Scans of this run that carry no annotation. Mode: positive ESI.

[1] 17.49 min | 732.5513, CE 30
s, above 33% of base peak: 184.073 / 384.325
m, 8-33%: 55.903 / 60.928 / 84.030 / 133.086 / 159.797 / 198.165 / 221.217 / 302.778 / 302.798 / 371.707 / 373.073 / 386.337 / 501.804 / 508.098 / 575.225 / 701.347

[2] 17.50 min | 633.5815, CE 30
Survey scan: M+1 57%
s, above 33% of base peak: 57.070 / 69.070 / 71.086 / 95.086 / 258.118 / 302.795 / 371.079 / 464.877 / 465.820 / 475.513 / 571.764

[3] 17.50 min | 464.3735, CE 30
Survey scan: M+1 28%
s, above 33% of base peak: 65.074 / 99.862 / 136.013 / 185.119 / 302.784 / 302.801 / 384.067 / 425.191

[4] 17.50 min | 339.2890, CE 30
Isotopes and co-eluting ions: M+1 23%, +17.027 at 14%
s, above 33% of base peak: 52.993 / 62.086 / 135.117 / 263.278 / 302.795 / 339.289
m, 8-33%: 140.928 / 155.165

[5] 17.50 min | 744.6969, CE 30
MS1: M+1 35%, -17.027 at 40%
s, above 33% of base peak: 100.897 / 105.070 / 121.123 / 122.096 / 174.155 / 227.143 / 234.934 / 302.783 / 302.803 / 352.341 / 360.079 / 384.324 / 386.341 / 632.348

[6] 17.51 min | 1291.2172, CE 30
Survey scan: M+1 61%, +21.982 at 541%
s, above 33% of base peak: 302.795 / 381.383 / 645.628
m, 8-33%: 90.077 / 100.112 / 186.977 / 233.762 / 302.777 / 369.108 / 389.757 / 403.218 / 703.091 / 706.590 / 707.597 / 1051.500

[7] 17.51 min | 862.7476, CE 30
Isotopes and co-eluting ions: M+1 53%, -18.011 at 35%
s, above 33% of base peak: 302.787
m, 8-33%: 62.989 / 69.029 / 70.001 / 88.898 / 202.781 / 385.408 / 453.499 / 625.189 / 701.859 / 758.678

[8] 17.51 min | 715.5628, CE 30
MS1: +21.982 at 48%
s, above 33% of base peak: 61.988 / 302.796 / 344.403 / 519.469 / 626.760 / 643.372 / 652.898

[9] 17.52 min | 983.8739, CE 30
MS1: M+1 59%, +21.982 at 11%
s, above 33% of base peak: 384.325
m, 8-33%: 302.787 / 401.352
w, below 8%: 105.070 / 355.298

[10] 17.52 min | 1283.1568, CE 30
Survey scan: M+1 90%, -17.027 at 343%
s, above 33% of base peak: 384.325 / 401.351
m, 8-33%: 302.802
w, below 8%: 131.085 / 131.996 / 140.923 / 157.096 / 212.913 / 355.300 / 367.299 / 440.984 / 590.818 / 704.950 / 756.500 / 765.362 / 956.730 / 964.837 / 1088.183 / 1088.749 / 1126.093

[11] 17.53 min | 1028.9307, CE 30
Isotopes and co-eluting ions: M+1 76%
s, above 33% of base peak: 384.325 / 401.352
m, 8-33%: 302.791
w, below 8%: 186.883 / 211.043 / 293.192 / 344.297 / 355.298 / 385.328 / 473.072 / 482.206 / 580.893 / 649.045 / 678.516 / 721.661

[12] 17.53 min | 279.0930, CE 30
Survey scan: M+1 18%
s, above 33% of base peak: 279.093
m, 8-33%: 149.023 / 219.056
w, below 8%: 62.042 / 74.106 / 95.079 / 129.888 / 211.752 / 233.206 / 266.794

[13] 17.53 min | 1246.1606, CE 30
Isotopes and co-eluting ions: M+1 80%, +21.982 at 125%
s, above 33% of base peak: 381.383 / 645.628
m, 8-33%: 100.112 / 364.356
w, below 8%: 302.796

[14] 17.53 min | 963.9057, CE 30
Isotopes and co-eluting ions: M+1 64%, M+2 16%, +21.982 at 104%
s, above 33% of base peak: 100.112 / 364.356 / 381.383 / 645.629
m, 8-33%: 215.905 / 216.259 / 239.303 / 250.002 / 259.720 / 271.710 / 302.786 / 303.073 / 327.267 / 382.364 / 525.046 / 575.989 / 868.996 / 907.668

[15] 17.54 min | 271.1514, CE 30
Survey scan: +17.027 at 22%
s, above 33% of base peak: 271.151
m, 8-33%: 98.037 / 120.963 / 150.053 / 215.904 / 229.104 / 234.819 / 248.853 / 252.918

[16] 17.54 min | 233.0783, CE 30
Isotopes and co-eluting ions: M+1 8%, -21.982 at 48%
s, above 33% of base peak: 233.078
m, 8-33%: 154.061 / 171.204 / 215.881 / 221.963

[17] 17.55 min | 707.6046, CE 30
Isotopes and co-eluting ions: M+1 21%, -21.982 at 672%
s, above 33% of base peak: 302.790 / 707.604
m, 8-33%: 93.973 / 101.111 / 460.742

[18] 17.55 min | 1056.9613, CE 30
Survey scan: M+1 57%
s, above 33% of base peak: 74.097 / 302.786 / 384.324 / 705.451 / 705.517
m, 8-33%: 107.126 / 145.873 / 157.884 / 604.105 / 607.550 / 623.329 / 665.541 / 724.158 / 785.022 / 887.119 / 956.180 / 1016.777

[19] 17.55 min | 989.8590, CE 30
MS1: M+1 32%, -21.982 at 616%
s, above 33% of base peak: 302.799 / 705.586 / 989.860
m, 8-33%: 91.912 / 97.106 / 121.081 / 244.751 / 255.143 / 321.049 / 500.889 / 578.100 / 594.983 / 621.080 / 632.429 / 708.176 / 874.359

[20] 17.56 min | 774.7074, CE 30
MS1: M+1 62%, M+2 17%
s, above 33% of base peak: 74.097 / 210.785
m, 8-33%: 54.078 / 62.082 / 66.037 / 79.075 / 149.177 / 169.903 / 184.072 / 210.798 / 302.784 / 320.380 / 384.325 / 388.165 / 401.351

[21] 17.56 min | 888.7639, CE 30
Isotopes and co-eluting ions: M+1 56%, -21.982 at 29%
s, above 33% of base peak: 127.077 / 133.101 / 157.083 / 214.978 / 273.202 / 288.240 / 302.799 / 383.281 / 490.931 / 770.662 / 774.969

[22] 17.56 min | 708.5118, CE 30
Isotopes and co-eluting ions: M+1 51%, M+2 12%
s, above 33% of base peak: 211.021 / 495.264 / 551.326
m, 8-33%: 51.960 / 74.037 / 81.026 / 141.969 / 211.033 / 240.100 / 256.711 / 281.167 / 302.782 / 302.801 / 439.202

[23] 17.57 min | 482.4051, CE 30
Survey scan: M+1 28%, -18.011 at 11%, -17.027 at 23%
s, above 33% of base peak: 89.060 / 133.086 / 302.789
m, 8-33%: 189.154 / 208.868 / 315.837 / 367.006 / 441.294 / 455.931 / 479.035

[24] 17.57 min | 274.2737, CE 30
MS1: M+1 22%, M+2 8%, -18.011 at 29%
s, above 33% of base peak: 274.273
w, below 8%: 71.971 / 78.059 / 78.083 / 105.086 / 121.053 / 141.109 / 181.044 / 197.061 / 197.118 / 233.077

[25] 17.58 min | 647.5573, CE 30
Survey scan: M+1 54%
s, above 33% of base peak: 100.112 / 364.356 / 366.372 / 381.383 / 383.398 / 647.557
m, 8-33%: 63.956 / 224.800 / 302.787 / 330.658 / 337.852 / 495.499 / 559.811

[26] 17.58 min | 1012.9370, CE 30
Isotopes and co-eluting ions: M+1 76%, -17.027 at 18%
s, above 33% of base peak: 384.325 / 401.352
m, 8-33%: 302.788 / 355.298 / 386.341
w, below 8%: 131.085 / 145.894 / 367.298 / 386.367 / 622.196

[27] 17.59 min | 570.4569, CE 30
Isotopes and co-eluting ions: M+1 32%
s, above 33% of base peak: 89.060 / 133.086 / 302.779 / 302.799
m, 8-33%: 64.907 / 248.248 / 522.068

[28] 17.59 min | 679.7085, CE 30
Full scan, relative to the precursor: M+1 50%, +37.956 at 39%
s, above 33% of base peak: 169.944 / 248.826 / 268.300 / 276.759 / 302.779 / 302.797 / 381.384 / 397.376 / 521.221 / 558.211
m, 8-33%: 156.135 / 184.215 / 212.008

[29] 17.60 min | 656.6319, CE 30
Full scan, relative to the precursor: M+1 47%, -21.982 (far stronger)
s, above 33% of base peak: 656.629
m, 8-33%: 51.969 / 54.062 / 86.062 / 179.787 / 197.838 / 249.202 / 302.797 / 454.360 / 456.841

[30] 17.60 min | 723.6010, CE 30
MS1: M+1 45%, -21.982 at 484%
s, above 33% of base peak: 723.600
m, 8-33%: 302.798 / 495.265
w, below 8%: 177.189 / 249.868 / 262.314 / 263.931 / 329.257 / 379.411 / 457.256 / 533.888 / 631.217 / 702.201

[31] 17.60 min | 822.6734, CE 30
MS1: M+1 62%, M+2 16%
s, above 33% of base peak: 184.073
m, 8-33%: 302.790
w, below 8%: 703.072

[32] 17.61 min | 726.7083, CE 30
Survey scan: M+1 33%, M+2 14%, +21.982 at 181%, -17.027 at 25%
s, above 33% of base peak: 302.789 / 381.384 / 384.327 / 385.327 / 645.624 / 702.267
m, 8-33%: 50.941 / 153.183 / 184.994 / 203.134 / 401.765 / 481.876

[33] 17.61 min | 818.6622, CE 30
s, above 33% of base peak: 184.073
m, 8-33%: 185.077 / 186.078 / 302.786
w, below 8%: 61.988 / 72.040 / 126.145 / 317.843 / 327.209 / 345.770 / 519.153 / 726.064 / 809.118

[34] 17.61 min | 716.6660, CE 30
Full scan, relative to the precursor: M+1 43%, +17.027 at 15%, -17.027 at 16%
s, above 33% of base peak: 57.088 / 89.060 / 133.086 / 302.781 / 302.801 / 305.189 / 384.325 / 386.341 / 389.139 / 592.263 / 597.148 / 597.909 / 705.536

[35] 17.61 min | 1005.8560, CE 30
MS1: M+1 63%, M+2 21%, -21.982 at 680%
s, above 33% of base peak: 302.791 / 705.585 / 1005.857
m, 8-33%: 120.072 / 126.954 / 150.879 / 161.805 / 163.150 / 182.175 / 224.069 / 263.992 / 427.857 / 566.307 / 608.937 / 629.421 / 738.203 / 753.831

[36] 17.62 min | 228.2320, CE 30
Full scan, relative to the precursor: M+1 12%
s, above 33% of base peak: 149.060 / 228.232
w, below 8%: 86.045 / 95.086 / 105.034 / 175.147

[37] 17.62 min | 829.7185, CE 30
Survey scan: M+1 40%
s, above 33% of base peak: 184.073 / 214.135
m, 8-33%: 214.121 / 302.787 / 698.724 / 788.473
w, below 8%: 86.973 / 161.866 / 202.217 / 246.776 / 440.811 / 619.791

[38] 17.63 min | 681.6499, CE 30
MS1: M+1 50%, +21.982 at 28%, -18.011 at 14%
s, above 33% of base peak: 381.383
m, 8-33%: 100.112 / 302.786 / 364.356 / 645.628
w, below 8%: 384.327

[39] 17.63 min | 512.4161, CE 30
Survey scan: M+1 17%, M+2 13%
s, above 33% of base peak: 60.891 / 89.060 / 133.086 / 162.007 / 192.926 / 210.843 / 210.868 / 393.729 / 454.316 / 472.836

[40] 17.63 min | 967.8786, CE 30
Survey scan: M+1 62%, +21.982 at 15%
s, above 33% of base peak: 384.325
m, 8-33%: 355.299 / 386.341 / 401.352
w, below 8%: 105.070 / 131.085 / 302.782 / 302.802 / 367.298 / 701.226

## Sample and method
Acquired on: Thermo Q Exactive HF-X Orbitrap
This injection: method: data-dependent MS2, positive mode; run type: pooled QC; material: Hep3B Cells; chromatography: Reversed phase; Thermo Accucore C30 (150 x 2.1mm,2.6um)
Title: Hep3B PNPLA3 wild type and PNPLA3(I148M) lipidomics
